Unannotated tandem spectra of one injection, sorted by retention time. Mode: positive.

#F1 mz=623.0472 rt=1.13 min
Masse 269.940, Int. 6
Masse 331.950, Int. 7
Masse 351.961, Int. 6
Masse 354.944, Int. 5
Masse 393.971, Int. 17
Masse 413.980, Int. 8
Masse 415.972, Int. 12
Masse 416.951, Int. 5
Masse 455.989, Int. 15
Masse 457.983, Int. 6
Masse 475.996, Int. 20
Masse 477.991, Int. 37
Masse 478.988, Int. 6
Masse 540.007, Int. 100
Masse 541.010, Int. 9
Masse 558.017, Int. 37

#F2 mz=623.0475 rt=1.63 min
Masse 248.980, Int. 6
Masse 269.936, Int. 6
Masse 289.942, Int. 10
Masse 331.951, Int. 6
Masse 333.953, Int. 5
Masse 351.961, Int. 8
Masse 353.954, Int. 5
Masse 393.971, Int. 21
Masse 413.981, Int. 15
Masse 415.970, Int. 16
Masse 455.988, Int. 18
Masse 457.984, Int. 8
Masse 475.997, Int. 25
Masse 477.991, Int. 45
Masse 540.006, Int. 100
Masse 541.010, Int. 17
Masse 558.016, Int. 40
Masse 559.014, Int. 6

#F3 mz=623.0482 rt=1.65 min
Masse 331.954, Int. 10
Masse 351.964, Int. 6
Masse 393.972, Int. 15
Masse 413.977, Int. 11
Masse 415.971, Int. 6
Masse 455.990, Int. 15
Masse 457.982, Int. 6
Masse 475.993, Int. 19
Masse 477.990, Int. 34
Masse 540.005, Int. 100
Masse 541.007, Int. 6
Masse 558.017, Int. 28

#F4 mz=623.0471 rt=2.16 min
Masse 269.935, Int. 5
Masse 289.945, Int. 8
Masse 331.954, Int. 12
Masse 351.961, Int. 5
Masse 393.967, Int. 20
Masse 413.980, Int. 17
Masse 415.970, Int. 12
Masse 455.987, Int. 19
Masse 457.984, Int. 5
Masse 475.990, Int. 17
Masse 477.990, Int. 34
Masse 540.005, Int. 100
Masse 541.007, Int. 9
Masse 558.019, Int. 29

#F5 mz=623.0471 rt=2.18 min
Masse 289.943, Int. 9
Masse 290.930, Int. 6
Masse 331.955, Int. 9
Masse 351.959, Int. 10
Masse 353.956, Int. 5
Masse 393.967, Int. 18
Masse 413.980, Int. 6
Masse 415.975, Int. 22
Masse 455.986, Int. 27
Masse 457.981, Int. 6
Masse 475.993, Int. 30
Masse 476.998, Int. 8
Masse 477.990, Int. 48
Masse 478.990, Int. 5
Masse 540.007, Int. 100
Masse 541.007, Int. 13
Masse 558.015, Int. 30

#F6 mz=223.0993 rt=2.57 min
Masse 56.965, Int. 6
Masse 83.929, Int. 5
Masse 84.959, Int. 100
Masse 88.996, Int. 8
Masse 95.050, Int. 6
Masse 98.976, Int. 10
Masse 100.938, Int. 7
Masse 101.951, Int. 10
Masse 114.917, Int. 16
Masse 116.931, Int. 8
Masse 120.950, Int. 7
Masse 122.948, Int. 14
Masse 123.942, Int. 8
Masse 132.925, Int. 7
Masse 134.941, Int. 7
Masse 138.952, Int. 6
Masse 139.004, Int. 5
Masse 140.958, Int. 9
Masse 143.997, Int. 5
Masse 149.011, Int. 6
Masse 150.953, Int. 9
Masse 156.982, Int. 9
Masse 158.970, Int. 14
Masse 174.984, Int. 10
Masse 176.980, Int. 14
Masse 180.897, Int. 6
Masse 180.949, Int. 8
Masse 189.969, Int. 5

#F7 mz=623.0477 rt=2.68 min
Masse 287.952, Int. 5
Masse 289.940, Int. 8
Masse 331.953, Int. 8
Masse 351.959, Int. 9
Masse 393.968, Int. 22
Masse 413.976, Int. 13
Masse 415.971, Int. 18
Masse 455.989, Int. 17
Masse 457.979, Int. 5
Masse 475.993, Int. 19
Masse 477.987, Int. 35
Masse 478.996, Int. 6
Masse 540.006, Int. 100
Masse 541.009, Int. 11
Masse 558.018, Int. 37
Masse 559.022, Int. 5

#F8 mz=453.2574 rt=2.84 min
Masse 86.096, Int. 24
Masse 87.057, Int. 3
Masse 120.080, Int. 100
Masse 121.084, Int. 13
Masse 158.091, Int. 4
Masse 173.091, Int. 6
Masse 175.118, Int. 14
Masse 201.083, Int. 4
Masse 233.163, Int. 78
Masse 234.170, Int. 10
Masse 243.146, Int. 6
Masse 258.156, Int. 4
Masse 261.160, Int. 23
Masse 262.158, Int. 4
Masse 271.140, Int. 3
Masse 283.099, Int. 4
Masse 314.182, Int. 5
Masse 332.197, Int. 5
Masse 354.174, Int. 6
Masse 371.198, Int. 4
Masse 372.191, Int. 3
Masse 428.225, Int. 9
Masse 445.251, Int. 41
Masse 446.259, Int. 7

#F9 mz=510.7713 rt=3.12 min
Masse 86.095, Int. 9
Masse 120.080, Int. 13
Masse 175.087, Int. 5
Masse 175.117, Int. 8
Masse 185.124, Int. 5
Masse 201.085, Int. 4
Masse 217.098, Int. 4
Masse 233.164, Int. 3
Masse 235.107, Int. 100
Masse 236.112, Int. 17
Masse 243.144, Int. 4
Masse 263.102, Int. 63
Masse 264.107, Int. 11
Masse 314.176, Int. 4
Masse 371.207, Int. 4
Masse 376.185, Int. 27
Masse 377.190, Int. 9
Masse 379.713, Int. 5
Masse 388.230, Int. 5
Masse 445.253, Int. 36
Masse 446.251, Int. 9
Masse 447.224, Int. 5

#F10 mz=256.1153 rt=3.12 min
Masse 84.081, Int. 4
Masse 103.054, Int. 25
Masse 115.056, Int. 11
Masse 130.065, Int. 38
Masse 131.072, Int. 100
Masse 132.079, Int. 27
Masse 139.030, Int. 40
Masse 140.030, Int. 4
Masse 141.026, Int. 19
Masse 150.023, Int. 14
Masse 151.020, Int. 7
Masse 166.041, Int. 43
Masse 167.048, Int. 36
Masse 168.037, Int. 11
Masse 169.043, Int. 14
Masse 184.113, Int. 8
Masse 208.093, Int. 5
Masse 223.076, Int. 5
Masse 238.102, Int. 15
Masse 240.100, Int. 5

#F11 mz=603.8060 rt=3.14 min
Masse 120.080, Int. 58
Masse 175.116, Int. 9
Masse 187.068, Int. 9
Masse 233.165, Int. 11
Masse 235.108, Int. 10
Masse 284.087, Int. 48
Masse 302.099, Int. 68
Masse 303.104, Int. 9
Masse 320.124, Int. 12
Masse 388.231, Int. 20
Masse 403.160, Int. 47
Masse 404.163, Int. 13
Masse 421.173, Int. 40
Masse 422.173, Int. 10
Masse 431.156, Int. 52
Masse 432.160, Int. 11
Masse 445.252, Int. 93
Masse 446.255, Int. 25
Masse 449.165, Int. 20
Masse 498.232, Int. 9
Masse 516.247, Int. 14
Masse 534.256, Int. 21
Masse 544.237, Int. 31
Masse 545.241, Int. 8
Masse 562.249, Int. 34
Masse 563.259, Int. 10
Masse 574.291, Int. 100
Masse 575.297, Int. 21

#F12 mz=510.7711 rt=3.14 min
Masse 86.095, Int. 12
Masse 120.079, Int. 5
Masse 157.133, Int. 5
Masse 175.085, Int. 4
Masse 175.118, Int. 5
Masse 185.124, Int. 4
Masse 190.087, Int. 4
Masse 201.090, Int. 4
Masse 235.107, Int. 100
Masse 236.110, Int. 12
Masse 261.158, Int. 3
Masse 263.103, Int. 57
Masse 264.105, Int. 14
Masse 376.187, Int. 19
Masse 388.233, Int. 3
Masse 428.219, Int. 3
Masse 445.249, Int. 27
Masse 446.252, Int. 12
Masse 447.259, Int. 3

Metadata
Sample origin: Homo sapiens
Instrument: maXis
Clinical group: inflammatory bowel disease
Material: blood serum
Project: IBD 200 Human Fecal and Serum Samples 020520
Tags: human, fecal, IBD
